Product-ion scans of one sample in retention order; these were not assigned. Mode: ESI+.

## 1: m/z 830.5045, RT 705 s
<productMz>184.074 86.097 125.000 185.077 830.500 60.082</productMz>
<ab>999 182 103 75 57 39</ab>

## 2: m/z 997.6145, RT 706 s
<productMz>184.074 86.097 125.000 979.602 91.934 185.077 978.605 91.928 104.107 980.596</productMz>
<ab>999 206 176 166 65 53 51 47 30 28</ab>

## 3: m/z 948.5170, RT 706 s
<productMz>184.074 86.097 125.000 185.078 912.528</productMz>
<ab>999 187 107 67 23</ab>

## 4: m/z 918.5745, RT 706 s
<productMz>184.073 86.097 918.576 125.000 185.077</productMz>
<ab>999 190 148 110 26</ab>

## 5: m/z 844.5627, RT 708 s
<productMz>184.074 86.097 844.559 125.000 185.077 60.082</productMz>
<ab>999 263 152 126 55 33</ab>

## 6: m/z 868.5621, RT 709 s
<productMz>184.074 86.097 868.560 125.000 185.077</productMz>
<ab>999 246 148 115 68</ab>

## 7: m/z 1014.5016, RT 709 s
<productMz>184.074 86.097 125.000 185.077 91.931 98.984</productMz>
<ab>999 226 150 64 32 24</ab>

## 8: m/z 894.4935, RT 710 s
<productMz>184.074 86.097 894.501 125.000 91.929 185.077</productMz>
<ab>999 185 111 97 49 49</ab>

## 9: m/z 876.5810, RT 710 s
<productMz>184.074 86.097 125.000 185.077 876.576 146.982 71.074</productMz>
<ab>999 221 118 57 57 26 22</ab>

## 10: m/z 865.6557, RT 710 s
<productMz>184.074 86.097 125.000 185.077 60.081</productMz>
<ab>999 207 108 56 26</ab>

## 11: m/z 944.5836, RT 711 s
<productMz>184.074 86.097 944.586 125.000 185.077 908.605 91.927 91.934 71.074</productMz>
<ab>999 223 118 118 47 28 23 22 21</ab>

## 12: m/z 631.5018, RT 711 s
<productMz>59.061 631.498 91.933 88.113 458.358</productMz>
<ab>999 172 111 40 25</ab>

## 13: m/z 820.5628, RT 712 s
<productMz>184.074 86.097 820.562 125.000 60.081 185.077 91.932 59.061</productMz>
<ab>999 240 152 109 44 44 38 21</ab>

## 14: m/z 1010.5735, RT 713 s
<productMz>184.074 86.097 1010.578 125.000 185.077 942.549</productMz>
<ab>999 195 186 111 36 27</ab>

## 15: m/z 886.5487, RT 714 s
<productMz>184.074 86.097 886.550 125.000 185.078 828.502 198.089 91.929</productMz>
<ab>999 208 139 87 37 26 20 20</ab>

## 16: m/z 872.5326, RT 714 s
<productMz>184.074 86.097 125.000 872.533 146.982 91.934</productMz>
<ab>999 181 110 99 41 23</ab>

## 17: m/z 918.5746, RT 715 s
<productMz>184.074 86.097 918.576 125.000 185.077</productMz>
<ab>999 192 174 113 26</ab>

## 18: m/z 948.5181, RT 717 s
<productMz>184.074 86.097 125.000 948.519 185.077 91.934</productMz>
<ab>999 238 148 74 65 20</ab>

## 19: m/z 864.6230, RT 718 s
<productMz>184.074 86.097 806.570 125.000 807.573 185.077 60.082</productMz>
<ab>999 167 126 86 37 30 28</ab>

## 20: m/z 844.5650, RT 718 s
<productMz>184.074 86.097 844.560 125.000 60.082 185.077 59.061</productMz>
<ab>999 237 182 111 46 42 24</ab>

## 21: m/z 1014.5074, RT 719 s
<productMz>184.074 86.097 125.000 1014.511 185.077 978.538 98.985 71.074</productMz>
<ab>999 242 141 120 60 28 22 21</ab>

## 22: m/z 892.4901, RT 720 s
<productMz>184.073 86.097 125.000 892.497 185.077 91.932</productMz>
<ab>999 206 115 103 59 42</ab>

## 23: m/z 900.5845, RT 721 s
<productMz>184.073 86.097 125.000 185.077 900.584</productMz>
<ab>999 193 111 45 40</ab>

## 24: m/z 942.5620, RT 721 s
<productMz>184.074 942.562 86.097 685.538 146.982 686.543 125.000 883.485 91.929 71.074</productMz>
<ab>999 410 326 261 183 147 133 85 61 46</ab>

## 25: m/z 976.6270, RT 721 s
<productMz>184.074 918.577 86.097 125.000 919.580 91.930 185.078</productMz>
<ab>999 260 195 90 86 33 27</ab>

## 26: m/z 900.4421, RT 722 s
<productMz>184.074 86.097 125.000 900.438 185.077</productMz>
<ab>999 198 119 47 39</ab>

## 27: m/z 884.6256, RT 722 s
<productMz>184.074 86.097 826.572 125.000 827.578 91.930 185.077 71.073</productMz>
<ab>999 208 157 83 59 36 30 21</ab>

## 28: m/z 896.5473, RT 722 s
<productMz>184.074 828.552 86.097 146.982 645.485 829.555 125.000 646.488 185.077 769.477</productMz>
<ab>999 441 319 263 171 156 82 58 56 47</ab>

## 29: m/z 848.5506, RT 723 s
<productMz>184.074 86.097 146.982 848.553 629.512 125.000 789.479 630.522 71.074 91.934</productMz>
<ab>999 408 335 326 270 124 89 69 65 52</ab>

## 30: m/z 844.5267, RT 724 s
<productMz>184.074 86.097 125.000 162.956 785.453 71.074 60.082 185.078 91.932 104.108</productMz>
<ab>999 415 113 112 88 47 39 38 35 24</ab>

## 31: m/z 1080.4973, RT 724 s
<productMz>184.074 1080.499 86.097 125.000 185.077 98.985</productMz>
<ab>999 303 235 138 47 26</ab>

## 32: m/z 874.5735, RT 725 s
<productMz>184.074 86.097 146.982 655.527 838.594 874.561 125.000 185.077 779.520 656.529</productMz>
<ab>999 324 166 163 147 120 95 60 49 46</ab>

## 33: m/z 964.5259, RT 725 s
<productMz>184.074 828.552 86.097 146.982 645.486 829.552 125.000 91.933 964.531 646.487</productMz>
<ab>999 397 378 254 220 168 104 94 91 65</ab>

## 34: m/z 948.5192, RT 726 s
<productMz>184.074 86.097 125.000 948.519 185.077 71.074</productMz>
<ab>999 250 128 68 60 21</ab>

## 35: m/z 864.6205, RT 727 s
<productMz>184.074 806.570 86.097 125.000 807.573 185.077 60.082</productMz>
<ab>999 220 161 77 64 30 27</ab>

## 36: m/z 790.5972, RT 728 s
<productMz>184.074 86.097 125.000 89.060 758.569 59.061 60.081 185.077</productMz>
<ab>999 170 105 49 40 38 36 31</ab>

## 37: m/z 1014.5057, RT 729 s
<productMz>184.074 86.097 1014.516 125.000 185.077 978.535 71.074</productMz>
<ab>999 217 129 127 52 30 22</ab>

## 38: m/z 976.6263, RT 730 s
<productMz>184.074 918.576 86.097 125.000 919.579 185.077 104.108</productMz>
<ab>999 276 191 106 92 33 21</ab>

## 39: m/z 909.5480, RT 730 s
<productMz>184.074 283.019 909.546 86.097 125.000 649.516 816.614 852.605 203.053 185.077</productMz>
<ab>999 458 247 184 89 83 44 40 33 32</ab>

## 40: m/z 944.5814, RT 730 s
<productMz>184.074 86.097 125.000 944.580 908.614 686.542 185.078 146.982 685.536 71.074</productMz>
<ab>999 227 114 104 42 41 33 32 26 25</ab>

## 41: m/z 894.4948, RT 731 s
<productMz>184.074 86.097 125.000 894.497 185.077</productMz>
<ab>999 195 112 83 63</ab>

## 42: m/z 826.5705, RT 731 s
<productMz>184.074 86.097 826.573 125.000 60.082 185.077</productMz>
<ab>999 148 142 70 31 20</ab>

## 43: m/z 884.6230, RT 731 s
<productMz>184.074 826.573 86.097 125.000 827.577 185.077</productMz>
<ab>999 171 142 74 51 27</ab>

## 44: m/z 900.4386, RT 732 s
<productMz>184.074 86.097 125.000 185.077 900.439</productMz>
<ab>999 208 114 42 42</ab>

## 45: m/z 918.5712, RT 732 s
<productMz>184.074 86.097 918.576 125.000 185.077</productMz>
<ab>999 207 123 119 29</ab>

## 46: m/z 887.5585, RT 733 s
<productMz>184.074 86.097 627.536 828.576 185.077 829.579 125.000 341.306 628.540 95.086</productMz>
<ab>999 157 111 98 95 89 86 45 29 29</ab>

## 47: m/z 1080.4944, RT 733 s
<productMz>184.074 1080.498 86.097 125.000 185.077 98.985</productMz>
<ab>999 270 228 141 40 32</ab>

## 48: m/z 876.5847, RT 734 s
<productMz>184.074 86.097 125.000 876.589 185.078 808.584</productMz>
<ab>999 210 110 72 30 22</ab>

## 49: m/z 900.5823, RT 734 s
<productMz>184.074 86.097 125.000 900.586 185.077</productMz>
<ab>999 219 119 48 41</ab>

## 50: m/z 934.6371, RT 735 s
<productMz>184.074 86.097 125.000 876.589 877.590 185.077 71.074 91.930 104.108</productMz>
<ab>999 201 127 126 49 40 24 21 20</ab>

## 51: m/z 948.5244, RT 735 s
<productMz>184.074 86.097 125.000 948.532 185.077</productMz>
<ab>999 205 116 95 53</ab>

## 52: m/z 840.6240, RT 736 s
<productMz>184.074 86.097 782.569 125.000 783.574 185.077 60.082 198.089</productMz>
<ab>999 174 110 91 35 34 33 31</ab>

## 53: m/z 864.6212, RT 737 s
<productMz>184.074 806.571 86.097 125.000 807.572 603.536 604.539 60.082 185.077</productMz>
<ab>999 201 162 76 57 47 38 36 28</ab>

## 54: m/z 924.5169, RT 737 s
<productMz>184.074 86.097 125.000 924.526 185.077 71.074</productMz>
<ab>999 208 119 95 63 21</ab>

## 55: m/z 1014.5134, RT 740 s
<productMz>184.074 86.097 1014.522 125.000 185.077 98.985</productMz>
<ab>999 201 169 128 45 24</ab>

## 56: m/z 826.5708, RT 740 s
<productMz>184.074 86.097 826.572 125.000 185.077 60.082</productMz>
<ab>999 145 111 71 33 26</ab>

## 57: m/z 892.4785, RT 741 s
<productMz>184.074 86.097 125.000 185.077 71.073 104.107 834.594 526.330</productMz>
<ab>999 260 136 65 26 26 25 23</ab>

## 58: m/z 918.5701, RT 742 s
<productMz>184.074 86.097 125.000 918.578 185.077 104.107</productMz>
<ab>999 196 109 109 37 25</ab>

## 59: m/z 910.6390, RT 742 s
<productMz>184.074 86.097 852.589 125.000 853.593 185.077</productMz>
<ab>999 170 153 103 56 38</ab>

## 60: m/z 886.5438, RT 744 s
<productMz>184.074 86.097 125.000 185.077 828.579 886.549 827.575 850.573 104.108 146.982</productMz>
<ab>999 203 101 56 46 39 31 30 29 22</ab>

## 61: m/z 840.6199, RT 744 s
<productMz>184.074 86.097 782.570 125.000 783.574 60.082 185.077</productMz>
<ab>999 168 166 82 52 28 26</ab>

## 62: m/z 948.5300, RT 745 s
<productMz>184.074 86.097 948.526 125.000 185.077 912.561 71.074</productMz>
<ab>999 206 117 115 45 25 23</ab>

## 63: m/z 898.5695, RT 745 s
<productMz>184.074 86.097 679.527 146.982 898.565 125.000 830.568 839.481 715.592 680.529</productMz>
<ab>999 388 225 214 180 97 91 82 64 59</ab>

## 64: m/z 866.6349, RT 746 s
<productMz>184.074 86.097 808.587 125.000 809.589 185.077 60.082</productMz>
<ab>999 176 158 95 47 37 34</ab>

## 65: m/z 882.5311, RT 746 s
<productMz>184.074 86.097 125.000 185.077 882.530 808.584 104.108 71.074 809.589</productMz>
<ab>999 230 120 71 31 30 22 22 22</ab>

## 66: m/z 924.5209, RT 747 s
<productMz>184.074 86.097 924.525 125.000 185.077</productMz>
<ab>999 203 139 124 60</ab>

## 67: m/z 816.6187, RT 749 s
<productMz>184.074 86.097 758.570 125.000 185.077 759.572 60.082</productMz>
<ab>999 133 110 65 31 29 28</ab>

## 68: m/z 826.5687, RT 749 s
<productMz>184.074 86.097 125.000 826.573 60.082 185.077</productMz>
<ab>999 201 107 97 40 32</ab>

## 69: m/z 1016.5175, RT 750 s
<productMz>184.074 86.097 125.000 1016.524 185.077 98.985</productMz>
<ab>999 230 130 106 51 20</ab>

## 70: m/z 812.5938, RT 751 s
<productMz>184.074 86.097 125.000 812.594 185.077 60.082 186.078 104.108</productMz>
<ab>999 193 107 66 61 37 29 21</ab>

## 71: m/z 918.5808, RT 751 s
<productMz>184.074 86.097 125.000 918.581 185.077 104.108</productMz>
<ab>999 175 102 94 41 26</ab>

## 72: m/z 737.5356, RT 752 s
<productMz>184.074 86.097 554.470 125.000 737.533 104.107 60.082 555.472 280.264 185.077</productMz>
<ab>999 154 141 78 54 48 36 31 30 26</ab>

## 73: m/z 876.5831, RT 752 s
<productMz>184.073 86.097 876.587 125.000 185.077</productMz>
<ab>999 186 108 95 33</ab>

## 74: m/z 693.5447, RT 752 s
<productMz>383.331 384.335 81.071 95.086 157.101 107.050 109.102 93.070</productMz>
<ab>999 182 174 43 34 32 25 22</ab>

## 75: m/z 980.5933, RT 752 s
<productMz>184.074 86.097 922.526 125.000 923.527 104.107 185.077 91.929</productMz>
<ab>999 204 148 109 73 35 30 25</ab>

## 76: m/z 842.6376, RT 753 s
<productMz>184.074 86.097 784.585 125.000 185.077 785.587 60.082</productMz>
<ab>999 159 113 88 44 38 31</ab>

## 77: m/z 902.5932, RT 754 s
<productMz>184.074 86.097 125.000 902.598 185.077 146.982 91.930 71.074</productMz>
<ab>999 238 120 88 57 33 30 21</ab>

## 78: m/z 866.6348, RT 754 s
<productMz>184.074 86.097 808.586 125.000 809.589 185.077 60.082</productMz>
<ab>999 160 123 84 39 33 31</ab>

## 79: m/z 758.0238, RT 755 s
<productMz>184.074 86.097 125.000 60.082</productMz>
<ab>999 149 79 26</ab>

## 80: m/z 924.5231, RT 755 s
<productMz>184.074 86.097 924.524 125.000 185.077</productMz>
<ab>999 186 156 110 54</ab>

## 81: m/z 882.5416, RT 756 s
<productMz>184.074 86.097 125.000 185.077 882.535</productMz>
<ab>999 177 103 68 47</ab>

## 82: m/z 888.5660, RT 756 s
<productMz>184.074 86.097 830.523 125.000 831.523 185.077</productMz>
<ab>999 170 158 81 49 40</ab>

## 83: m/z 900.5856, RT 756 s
<productMz>184.074 86.097 900.589 125.000 146.982 681.538 185.077 832.576 71.074 104.107</productMz>
<ab>999 273 107 99 95 57 46 29 28 24</ab>

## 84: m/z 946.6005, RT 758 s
<productMz>184.074 86.097 946.593 125.000 146.982 311.295 312.298 185.077 653.511 71.073</productMz>
<ab>999 210 102 98 53 49 42 37 23 20</ab>

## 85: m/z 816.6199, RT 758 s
<productMz>184.074 758.570 86.097 125.000 759.573 60.082 185.077</productMz>
<ab>999 166 149 81 47 31 29</ab>

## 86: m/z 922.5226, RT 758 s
<productMz>184.074 86.097 922.527 125.000 185.077 104.108 71.074</productMz>
<ab>999 206 151 130 32 21 20</ab>

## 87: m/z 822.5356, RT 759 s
<productMz>184.074 86.097 822.541 162.956 125.000 185.077 763.468 59.061 60.082 71.074</productMz>
<ab>999 295 141 110 98 75 62 37 35 35</ab>

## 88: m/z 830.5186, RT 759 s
<productMz>184.074 86.097 125.000 830.524 60.082 185.077</productMz>
<ab>999 209 109 99 38 25</ab>

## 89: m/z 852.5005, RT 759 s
<productMz>184.074 86.097 146.982 125.000 852.503 597.486 185.077 60.082 793.427 71.074</productMz>
<ab>999 245 154 102 75 53 36 32 28 21</ab>

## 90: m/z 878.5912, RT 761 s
<productMz>184.074 86.097 125.000 185.077 878.604</productMz>
<ab>999 180 102 58 57</ab>

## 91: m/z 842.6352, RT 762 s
<productMz>184.074 784.586 86.097 125.000 785.589 185.077 60.082</productMz>
<ab>999 164 152 82 62 33 31</ab>

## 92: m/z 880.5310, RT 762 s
<productMz>184.074 86.097 125.000 185.077 146.982 880.538</productMz>
<ab>999 209 108 70 34 30</ab>

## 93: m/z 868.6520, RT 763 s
<productMz>184.074 86.097 810.600 125.000 185.077 811.604</productMz>
<ab>999 149 130 83 46 39</ab>

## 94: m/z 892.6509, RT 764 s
<productMz>184.074 86.097 834.603 125.000 835.606 185.077</productMz>
<ab>999 168 135 79 48 35</ab>

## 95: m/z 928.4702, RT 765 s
<productMz>184.074 86.097 125.000 928.474 185.077</productMz>
<ab>999 227 117 111 56</ab>

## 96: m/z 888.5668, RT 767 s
<productMz>184.074 86.097 830.524 125.000 185.077 831.525 146.982 104.107</productMz>
<ab>999 151 100 74 42 35 32 20</ab>

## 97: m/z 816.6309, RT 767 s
<productMz>184.074 86.097 758.571 125.000 146.982 69.071 759.571 185.077 83.086 60.082</productMz>
<ab>999 240 128 105 68 47 44 36 32 28</ab>

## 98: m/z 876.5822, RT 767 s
<productMz>184.074 86.097 876.588 146.982 657.542 125.000 817.514 658.547 71.074 95.086</productMz>
<ab>999 287 238 178 178 89 62 54 26 25</ab>

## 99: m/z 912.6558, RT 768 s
<productMz>184.074 854.604 86.097 125.000 855.608 185.077</productMz>
<ab>999 174 163 84 69 30</ab>

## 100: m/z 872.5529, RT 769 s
<productMz>184.074 86.097 872.555 654.580 813.479 162.956 185.077 146.982 91.930 186.078</productMz>
<ab>999 503 324 258 175 157 101 99 90 78</ab>

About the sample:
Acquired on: Q-Exactive
Preparation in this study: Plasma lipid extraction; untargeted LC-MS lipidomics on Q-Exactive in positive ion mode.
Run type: pooled QC
Study: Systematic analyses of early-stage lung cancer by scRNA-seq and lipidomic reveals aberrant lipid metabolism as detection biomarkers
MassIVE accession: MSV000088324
